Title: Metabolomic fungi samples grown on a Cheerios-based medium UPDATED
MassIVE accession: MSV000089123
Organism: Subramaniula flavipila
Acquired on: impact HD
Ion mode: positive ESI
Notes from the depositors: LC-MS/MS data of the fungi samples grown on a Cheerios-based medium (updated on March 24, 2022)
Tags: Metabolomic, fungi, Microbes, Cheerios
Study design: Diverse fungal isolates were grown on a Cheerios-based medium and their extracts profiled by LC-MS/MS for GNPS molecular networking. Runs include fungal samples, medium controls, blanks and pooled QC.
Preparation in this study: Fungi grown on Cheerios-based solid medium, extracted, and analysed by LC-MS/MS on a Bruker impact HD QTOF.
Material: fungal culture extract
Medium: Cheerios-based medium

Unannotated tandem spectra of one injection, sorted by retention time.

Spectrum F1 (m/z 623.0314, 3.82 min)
331.9526 8
393.9693 16
415.9740 11
455.9879 13
475.9949 16
477.9888 27
540.0065 77
541.0090 9
558.0157 24
623.0323 100

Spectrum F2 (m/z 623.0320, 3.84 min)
331.9546 10
393.9726 19
413.9798 11
415.9732 12
455.9861 16
475.9921 16
477.9894 35
540.0065 77
558.0172 30
623.0314 100

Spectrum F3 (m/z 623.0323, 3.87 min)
393.9706 14
413.9764 8
415.9714 10
455.9868 14
475.9916 14
477.9887 28
540.0056 71
541.0064 11
558.0185 19
623.0319 100

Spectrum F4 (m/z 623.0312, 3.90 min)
331.9532 8
393.9726 15
415.9734 9
455.9864 14
475.9922 15
477.9894 24
540.0071 70
541.0087 10
558.0170 21
623.0325 100

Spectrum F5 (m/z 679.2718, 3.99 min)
123.0435 13
126.0559 9
137.0588 11
173.0986 17
197.0816 9
200.1074 100
201.1123 13
228.1037 42
288.1249 16
343.1170 10

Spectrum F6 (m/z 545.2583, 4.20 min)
123.0841 10
136.0775 7
181.0855 7
195.1034 5
237.1068 7
258.1581 7
269.1356 7
383.2061 13
527.2435 7
545.2565 100

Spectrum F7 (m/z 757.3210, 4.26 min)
123.0420 23
173.0964 18
200.1089 100
201.1116 18
209.0816 15
228.1035 47
246.1149 80
247.1180 14
267.1214 14
288.1227 23

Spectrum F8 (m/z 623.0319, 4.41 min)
331.9543 10
351.9604 9
393.9720 17
415.9724 10
455.9884 20
475.9914 20
477.9891 29
540.0062 78
558.0167 30
623.0314 100

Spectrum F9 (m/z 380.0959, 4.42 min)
275.1768 11
276.1801 12
293.2046 28
294.1896 19
303.1912 30
348.0687 10
365.0710 17
377.2649 100
378.2668 55
380.0961 84

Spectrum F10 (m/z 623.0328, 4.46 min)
393.9704 14
413.9753 10
415.9715 11
455.9870 14
475.9933 14
477.9891 30
540.0058 77
541.0063 10
558.0157 24
623.0306 100

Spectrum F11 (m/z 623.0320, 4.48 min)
393.9698 13
413.9757 8
415.9717 12
455.9859 12
475.9935 14
477.9882 24
540.0053 77
541.0041 7
558.0165 25
623.0309 100

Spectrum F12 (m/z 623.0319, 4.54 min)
393.9699 15
413.9756 8
415.9752 9
455.9880 19
475.9915 17
477.9892 29
540.0070 86
541.0113 10
558.0200 24
623.0312 100

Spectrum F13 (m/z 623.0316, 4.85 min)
281.1016 14
367.1378 18
393.9698 15
415.9765 11
455.9905 12
475.9935 17
477.9884 30
540.0052 75
558.0183 25
623.0322 100

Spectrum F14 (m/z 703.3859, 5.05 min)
123.0430 18
123.0811 10
137.0564 10
181.0831 8
195.1031 8
255.1247 8
313.1643 8
329.1638 8
341.1589 8
703.3878 100

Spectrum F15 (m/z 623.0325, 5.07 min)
393.9697 12
413.9769 9
415.9732 10
455.9881 12
475.9950 12
477.9906 28
540.0063 71
541.0106 10
558.0161 27
623.0311 100

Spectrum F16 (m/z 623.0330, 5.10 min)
323.2348 16
341.2447 12
393.9692 13
455.9881 15
475.9921 15
477.9893 29
540.0071 81
541.0096 11
558.0159 25
623.0317 100

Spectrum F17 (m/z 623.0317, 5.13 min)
393.9707 16
413.9742 8
415.9730 11
455.9905 13
475.9934 15
477.9891 31
540.0059 83
541.0106 12
558.0153 26
623.0326 100

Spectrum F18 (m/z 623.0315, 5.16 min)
393.9711 12
413.9772 7
415.9733 10
455.9879 11
475.9919 15
477.9900 32
540.0065 70
541.0110 11
558.0171 22
623.0327 100

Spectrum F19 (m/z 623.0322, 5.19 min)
393.9713 14
413.9771 11
415.9747 10
455.9875 15
475.9919 14
477.9879 34
540.0067 79
541.0082 8
558.0176 23
623.0320 100

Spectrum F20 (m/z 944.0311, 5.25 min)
199.1079 15
263.1400 100
264.1448 14
346.1782 36
347.1782 12
360.1922 18
445.2449 65
446.2471 18
638.3892 35
841.4798 13

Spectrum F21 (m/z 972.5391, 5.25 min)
334.1771 100
335.1793 27
346.1773 75
360.1930 30
445.2461 96
446.2495 27
516.2829 30
542.2979 31
638.3890 21
841.4810 23

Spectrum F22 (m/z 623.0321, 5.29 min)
393.9697 15
413.9782 11
415.9719 9
455.9892 15
475.9932 18
477.9886 26
540.0065 83
541.0052 9
558.0165 26
623.0318 100

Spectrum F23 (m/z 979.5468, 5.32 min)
334.1776 100
335.1805 17
346.1768 49
360.1927 40
445.2449 83
446.2494 20
516.2823 24
542.2974 40
638.3884 38
841.4827 21

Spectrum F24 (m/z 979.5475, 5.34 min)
199.1086 18
334.1772 100
335.1805 20
346.1768 55
360.1928 48
397.2447 16
445.2450 89
446.2456 17
542.2980 28
638.3878 39

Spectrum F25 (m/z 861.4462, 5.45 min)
123.0402 3
123.0822 2
137.0590 3
181.0819 3
195.0974 4
235.1326 2
237.1102 2
471.2167 2
515.2439 3
861.4465 100

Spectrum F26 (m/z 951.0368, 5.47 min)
277.1554 100
278.1577 23
346.1768 41
360.1929 19
397.2460 16
445.2463 72
446.2490 26
542.2997 13
638.3870 31
841.4821 17

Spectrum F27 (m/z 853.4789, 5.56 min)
87.0810 31
111.0446 21
147.0661 20
159.1385 61
165.0761 19
173.1542 100
215.1287 50
229.1440 60
279.1440 26
393.2157 23

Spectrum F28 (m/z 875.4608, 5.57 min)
123.0416 1
173.1538 1
195.1016 1
197.0768 1
515.2493 2
516.2468 1
529.2668 2
629.3170 1
761.3892 1
875.4611 100

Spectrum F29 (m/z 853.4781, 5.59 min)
87.0807 19
111.0449 17
147.0654 13
159.1390 26
173.1535 100
215.1280 17
229.1452 46
279.1440 13
379.1980 13
475.2544 16

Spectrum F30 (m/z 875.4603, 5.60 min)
123.0416 3
123.0810 3
137.0592 2
181.0823 2
195.1011 2
197.0793 3
255.1217 3
515.2487 4
529.2570 2
875.4605 100

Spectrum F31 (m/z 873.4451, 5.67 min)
123.0421 4
137.0588 2
174.1559 2
181.0858 2
195.0999 2
197.0811 2
209.0799 4
383.2038 2
441.2015 2
873.4450 100

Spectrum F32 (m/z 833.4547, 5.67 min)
87.0807 28
127.0395 13
159.1390 29
173.1541 100
174.1577 14
184.0750 10
215.1286 19
229.1437 46
241.1104 8
391.1961 7

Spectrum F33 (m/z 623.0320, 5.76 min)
393.9716 16
455.9851 11
475.9931 18
477.9898 32
540.0063 78
541.0079 10
558.0144 30
619.4409 13
620.4426 18
623.0320 100

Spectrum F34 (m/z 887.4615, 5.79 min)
123.0810 1
173.1540 1
195.1008 1
229.1464 1
383.2067 2
455.2227 1
456.2584 1
641.3250 1
773.3954 1
887.4607 100

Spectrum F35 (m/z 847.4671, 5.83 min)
87.0821 16
123.0416 19
173.1544 100
174.1559 19
197.0775 17
223.0955 18
229.1429 37
255.1204 23
329.1508 18
543.3439 34

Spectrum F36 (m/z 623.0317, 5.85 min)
393.9701 17
413.9765 12
415.9707 9
455.9904 12
475.9964 17
477.9889 28
540.0053 81
541.0092 11
558.0190 24
623.0335 100

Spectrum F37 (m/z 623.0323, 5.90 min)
393.9724 11
413.9770 13
415.9734 11
455.9859 14
475.9926 17
477.9888 33
540.0062 69
541.0080 10
558.0177 21
623.0320 100

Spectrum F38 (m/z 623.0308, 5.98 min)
331.9525 9
393.9714 13
415.9700 10
455.9875 11
475.9970 14
477.9886 23
540.0077 76
541.0057 12
558.0170 25
623.0315 100

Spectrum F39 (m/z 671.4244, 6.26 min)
123.0417 4
137.0588 4
209.0783 3
329.1577 4
360.2153 35
361.2190 9
407.2406 33
408.2459 8
615.3593 5
671.4252 100

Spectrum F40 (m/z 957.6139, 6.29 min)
261.2220 33
335.2593 69
336.2631 20
337.2740 100
338.2767 19
597.4877 26
598.4928 11
604.3809 19
615.4983 80
616.5015 30

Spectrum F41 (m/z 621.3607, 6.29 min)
351.9604 14
393.9706 15
413.9791 13
455.9847 13
475.9934 17
477.9902 36
540.0065 100
541.0071 14
558.0164 28
621.3621 97

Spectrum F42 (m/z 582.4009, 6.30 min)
169.0496 24
204.1388 26
230.1179 74
232.1340 100
233.1374 16
248.1290 25
276.1242 76
294.1345 29
304.1190 39
322.1298 54

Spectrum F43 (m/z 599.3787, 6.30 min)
169.0509 26
230.1174 64
232.1339 100
248.1276 18
276.1248 84
294.1335 33
304.1184 47
322.1300 98
378.1930 24
548.3173 18

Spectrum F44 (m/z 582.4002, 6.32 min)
179.0346 39
204.1384 18
230.1185 100
232.1337 61
248.1291 17
276.1243 67
294.1340 18
302.1037 61
304.1192 25
322.1302 28

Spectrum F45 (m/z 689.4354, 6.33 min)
123.0417 12
181.0831 5
197.0784 6
255.1221 6
329.1591 11
381.1800 5
385.1835 7
387.1947 5
633.3697 7
689.4349 100

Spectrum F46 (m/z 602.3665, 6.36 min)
123.0429 93
123.0811 41
137.0585 47
197.0772 46
237.1076 48
255.1193 54
279.1031 61
329.1549 83
353.1753 61
602.3691 100

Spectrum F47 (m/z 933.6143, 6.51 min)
149.1330 7
243.2112 9
261.2229 43
313.2758 100
314.2794 20
335.2592 80
336.2633 21
573.4861 28
574.4962 10
591.4984 24

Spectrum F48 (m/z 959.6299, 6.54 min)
261.2224 30
262.2245 10
335.2584 75
336.2605 16
339.2908 100
340.2926 19
599.5024 28
600.5070 11
617.5135 35
618.5184 15

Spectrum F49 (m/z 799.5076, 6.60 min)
123.0422 5
184.0741 40
279.1566 5
407.2415 36
408.2438 9
488.2991 30
489.2998 10
663.4112 16
664.4122 5
799.5078 100

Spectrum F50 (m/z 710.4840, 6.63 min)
284.1296 73
286.1448 47
302.1396 77
330.1348 95
348.1452 70
358.1288 26
376.1397 100
386.1976 43
394.1512 38
404.2085 29

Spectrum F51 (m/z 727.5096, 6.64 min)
284.1285 42
302.1401 53
330.1336 80
348.1454 74
376.1408 100
386.1974 59
394.1523 47
404.2087 33
674.3861 68
676.4038 90

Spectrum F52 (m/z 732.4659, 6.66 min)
674.3899 4
675.3918 2
676.4035 6
677.4044 2
730.4505 55
732.4655 100

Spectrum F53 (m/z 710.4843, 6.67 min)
123.0425 44
284.1288 100
302.1388 52
330.1338 93
348.1448 38
358.2013 77
374.1227 66
376.1396 50
386.1962 64
460.2708 43

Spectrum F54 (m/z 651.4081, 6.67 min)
123.0424 2
137.0572 1
279.1560 3
593.3261 3
594.3300 1
595.3448 6
596.3500 3
649.3932 36
651.4076 100

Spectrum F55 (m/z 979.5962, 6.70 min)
123.0415 4
137.0578 4
165.0896 4
181.0845 6
195.1015 6
197.0753 4
699.3558 8
976.5951 18
977.5991 9
979.5992 100

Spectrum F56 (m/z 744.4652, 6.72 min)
123.0424 5
137.0575 3
181.0837 3
255.1212 3
329.1577 3
385.1842 3
688.4014 6
689.4077 3
690.4179 5
744.4658 100

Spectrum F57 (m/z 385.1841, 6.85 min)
97.0650 18
121.0624 26
123.0427 74
123.0807 33
137.0573 31
181.0843 30
183.0645 69
195.0970 20
197.0794 30
255.1221 100

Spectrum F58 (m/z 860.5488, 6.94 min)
804.4877 3
805.4885 1
858.5332 8
860.5486 100

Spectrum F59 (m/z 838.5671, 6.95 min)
356.1508 40
384.1445 59
402.1549 100
403.1584 25
420.1665 32
430.1523 25
448.1611 49
458.2198 47
504.2255 25
514.2810 33

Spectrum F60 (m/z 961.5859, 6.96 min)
122.0963 28
123.0429 15
137.0580 6
181.0840 7
255.1233 7
261.2222 24
262.2274 6
325.1274 6
353.2726 22
961.5876 100

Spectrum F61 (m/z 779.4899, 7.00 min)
123.0419 2
181.0856 1
184.0728 6
255.1202 2
403.1934 2
721.4091 2
723.4236 5
724.4343 1
777.4762 44
779.4910 100

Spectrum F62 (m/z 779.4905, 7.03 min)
123.0421 2
184.0741 5
721.4125 3
723.4269 5
777.4754 61
779.4906 100

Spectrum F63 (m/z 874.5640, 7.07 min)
123.0414 3
137.0592 3
181.0844 3
195.0991 2
816.4873 4
872.5471 74
874.5639 100

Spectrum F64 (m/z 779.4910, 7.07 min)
123.0414 6
184.0739 19
197.0809 3
209.0784 4
211.0941 3
267.1225 4
387.1997 4
723.4300 4
777.4774 18
779.4906 100

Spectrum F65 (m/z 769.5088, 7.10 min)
269.0809 22
287.0912 29
315.0861 54
333.0973 100
351.1087 52
371.1487 23
379.1024 54
389.1599 64
435.1677 25
445.2234 53

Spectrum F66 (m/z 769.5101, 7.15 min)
241.0859 32
269.0817 100
315.1602 22
343.1551 58
371.1505 42
389.1580 20
417.2277 70
445.2243 38
491.3001 27
519.2957 29

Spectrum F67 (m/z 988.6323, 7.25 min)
123.0411 1
209.0764 1
267.1202 1
932.5742 1
933.5751 1
986.6187 9
988.6323 100

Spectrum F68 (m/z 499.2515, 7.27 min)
123.0415 100
137.0577 38
181.0848 86
193.0838 35
195.1003 54
209.0801 43
223.0949 38
237.1112 57
255.1214 51
295.1514 35

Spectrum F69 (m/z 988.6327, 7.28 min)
269.1411 1
932.5673 1
933.5711 1
986.6174 20
988.6327 100

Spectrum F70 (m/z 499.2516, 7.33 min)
122.0958 76
123.0414 100
177.0888 35
179.1047 48
181.0844 89
195.0996 37
209.0795 36
237.1101 80
255.1234 69
295.1539 45

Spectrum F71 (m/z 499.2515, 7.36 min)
122.0971 41
123.0415 100
179.0701 32
181.0836 54
193.0843 33
209.0780 33
237.1105 64
253.1078 34
255.1210 64
295.1537 42

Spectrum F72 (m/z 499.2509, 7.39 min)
122.0953 35
123.0418 100
137.0562 43
181.0852 60
195.1000 45
209.0805 45
237.1108 61
253.1070 35
255.1216 61
295.1518 33

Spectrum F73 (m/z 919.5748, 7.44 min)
123.0408 1
123.0807 1
137.0571 1
181.0837 1
311.1514 1
443.2281 1
863.5103 2
864.5219 1
865.5160 1
919.5747 100

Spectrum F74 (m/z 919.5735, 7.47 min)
123.0420 1
251.1272 1
863.5128 2
864.5133 1
919.5740 100

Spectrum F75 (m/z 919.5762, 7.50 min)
266.1512 1
279.1587 1
313.2732 1
337.2733 1
407.2380 1
863.5163 2
864.5098 1
919.5745 100

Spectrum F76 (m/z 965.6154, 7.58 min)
197.0795 5
209.0787 4
237.1143 4
255.1182 5
369.1866 4
443.2298 4
685.3789 5
961.7018 4
963.4937 4
965.6153 100

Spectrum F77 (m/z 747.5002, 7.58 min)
123.0420 7
137.0577 8
181.0832 7
209.0795 5
237.1100 5
255.1207 7
329.1579 7
387.1995 6
745.4883 7
747.5012 100

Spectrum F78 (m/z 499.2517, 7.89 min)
122.0968 37
123.0423 100
137.0578 44
179.0686 31
181.0831 44
195.0997 40
197.0798 37
237.1106 48
255.1206 37
295.1491 33

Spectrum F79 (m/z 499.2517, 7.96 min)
122.0967 44
123.0422 100
137.0576 48
181.0834 48
197.0784 44
209.0812 40
237.1110 48
253.1052 34
255.1234 49
295.1496 34

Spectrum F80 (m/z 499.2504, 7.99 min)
122.0963 73
123.0415 100
137.0582 58
181.0844 87
195.1004 33
235.1327 43
237.1103 52
251.1279 47
253.1404 33
255.1216 90

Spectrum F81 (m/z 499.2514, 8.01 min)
122.0978 39
123.0416 100
137.0563 40
181.0823 46
195.0991 51
197.0777 49
223.0966 36
237.1102 51
253.1052 37
255.1203 66

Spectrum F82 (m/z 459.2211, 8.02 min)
122.0971 20
123.0423 24
137.0592 18
165.0539 11
181.0837 18
183.0631 23
197.0809 14
255.1204 18
269.1380 19
457.3519 100

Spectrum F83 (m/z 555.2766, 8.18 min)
122.0967 50
123.0426 100
137.0559 40
181.0845 89
195.0997 37
237.1121 52
239.1260 38
267.1201 52
295.1495 49
313.1592 37

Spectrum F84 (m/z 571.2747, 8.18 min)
122.0967 47
123.0418 100
137.0581 57
181.0827 68
197.0795 65
209.0791 60
237.1112 47
255.1197 64
313.1634 55
329.1577 51

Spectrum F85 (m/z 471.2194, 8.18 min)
123.0415 91
137.0567 63
181.0847 69
195.0984 43
207.1011 43
209.0799 100
223.0982 54
237.1117 50
255.1225 58
267.1223 45

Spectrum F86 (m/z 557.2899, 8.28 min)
122.0978 34
123.0417 100
179.1037 31
181.0836 72
195.0994 51
197.0795 37
209.0804 39
237.1099 44
255.1218 44
295.1509 49

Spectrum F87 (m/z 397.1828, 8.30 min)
123.0405 69
193.0833 73
195.0981 59
207.0999 51
209.0770 100
223.0948 42
237.1111 45
265.1033 43
267.1212 48
397.1789 50

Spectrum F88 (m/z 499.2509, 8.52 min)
123.0417 100
137.0563 41
177.0888 27
181.0839 71
183.0626 30
193.0829 29
195.0989 32
223.0926 35
237.1110 51
255.1188 45

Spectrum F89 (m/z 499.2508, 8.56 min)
122.0969 35
123.0411 100
137.0581 48
181.0839 67
197.0794 38
209.0799 50
235.1308 36
237.1131 41
255.1207 70
295.1532 37

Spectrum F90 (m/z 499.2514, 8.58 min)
123.0418 100
137.0580 46
179.0689 35
181.0842 44
193.0836 36
197.0782 40
209.0792 45
223.0951 37
237.1090 48
255.1216 46

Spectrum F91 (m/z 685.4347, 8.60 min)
685.4346 100

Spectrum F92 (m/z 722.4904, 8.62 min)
495.2646 14
496.2693 4
551.3281 15
552.3309 6
607.3904 15
608.3940 6
663.4528 10
664.4570 4
685.4342 100
686.4368 20

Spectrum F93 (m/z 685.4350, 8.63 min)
685.4349 100

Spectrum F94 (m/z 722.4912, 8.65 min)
495.2667 11
551.3273 14
552.3319 5
607.3911 11
608.3946 4
663.4533 6
664.4555 3
685.4348 100
686.4379 21

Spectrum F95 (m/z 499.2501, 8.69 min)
123.0421 100
137.0574 61
181.0841 86
183.0657 62
195.0994 86
223.0953 76
237.1138 78
255.1225 68
267.1214 55
295.1534 72

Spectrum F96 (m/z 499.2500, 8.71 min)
122.0971 26
123.0411 100
137.0572 36
181.0824 62
197.0786 24
209.0781 31
223.0952 25
237.1119 49
253.1035 25
255.1209 43

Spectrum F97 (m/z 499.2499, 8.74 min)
122.0954 54
123.0424 100
181.0849 59
193.0834 51
195.0979 46
209.0777 44
223.0948 46
237.1099 59
251.1257 53
255.1199 87

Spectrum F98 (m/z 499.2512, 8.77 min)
122.0957 40
123.0422 100
137.0577 39
181.0845 48
195.0976 43
197.0789 46
235.1313 33
237.1110 50
255.1199 52
295.1520 49

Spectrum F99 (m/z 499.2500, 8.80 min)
121.0626 48
123.0419 100
137.0579 43
179.0675 43
181.0851 75
195.0999 55
209.0777 55
237.1103 70
255.1219 68
369.1888 39

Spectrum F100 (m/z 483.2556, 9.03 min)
122.0971 46
123.0415 100
181.0838 73
195.1012 37
209.0783 38
223.0946 33
235.1307 34
237.1107 54
481.2462 32
483.2591 38

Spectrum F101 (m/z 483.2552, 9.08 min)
122.0971 52
123.0423 100
137.0569 39
179.0690 41
181.0827 68
195.0996 53
209.0792 35
223.0959 36
237.1094 89
295.1499 33

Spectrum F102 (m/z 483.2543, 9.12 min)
123.0417 100
137.0570 44
179.0683 36
181.0843 64
195.1001 38
209.0760 35
235.1308 33
237.1097 70
251.1238 32
255.1211 35

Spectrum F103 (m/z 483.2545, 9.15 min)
123.0420 100
137.0567 39
177.0886 41
181.0843 68
197.0786 37
209.0786 41
223.0927 42
237.1107 73
255.1195 34
483.2530 40

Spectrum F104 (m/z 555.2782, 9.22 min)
123.0411 88
137.0565 44
181.0832 100
193.0851 36
195.0999 38
197.0799 37
209.0801 54
237.1115 62
295.1529 32
311.1465 32

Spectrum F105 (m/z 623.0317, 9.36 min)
393.9700 12
413.9770 7
415.9691 7
455.9893 16
475.9922 14
477.9899 25
540.0075 68
541.0112 10
558.0195 25
623.0321 100

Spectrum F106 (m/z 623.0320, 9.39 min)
393.9706 18
413.9758 11
415.9745 10
455.9852 16
475.9940 17
477.9885 31
540.0065 82
541.0079 11
558.0183 25
623.0326 100

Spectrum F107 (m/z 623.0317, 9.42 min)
331.9520 8
393.9715 18
413.9770 12
415.9732 10
455.9885 14
475.9941 18
477.9879 32
540.0056 81
558.0162 30
623.0325 100

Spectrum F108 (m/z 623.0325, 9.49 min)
393.9707 14
413.9778 10
415.9742 8
455.9879 7
475.9961 15
477.9893 24
540.0073 71
541.0101 8
558.0180 22
623.0326 100

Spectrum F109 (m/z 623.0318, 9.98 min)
331.9527 10
393.9714 15
415.9732 11
455.9893 14
475.9941 17
477.9877 29
540.0071 73
541.0106 9
558.0174 26
623.0325 100

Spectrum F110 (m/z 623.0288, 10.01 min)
393.9695 18
413.9745 11
415.9689 11
455.9845 15
475.9903 17
477.9864 32
540.0036 81
541.0062 11
558.0144 29
623.0306 100
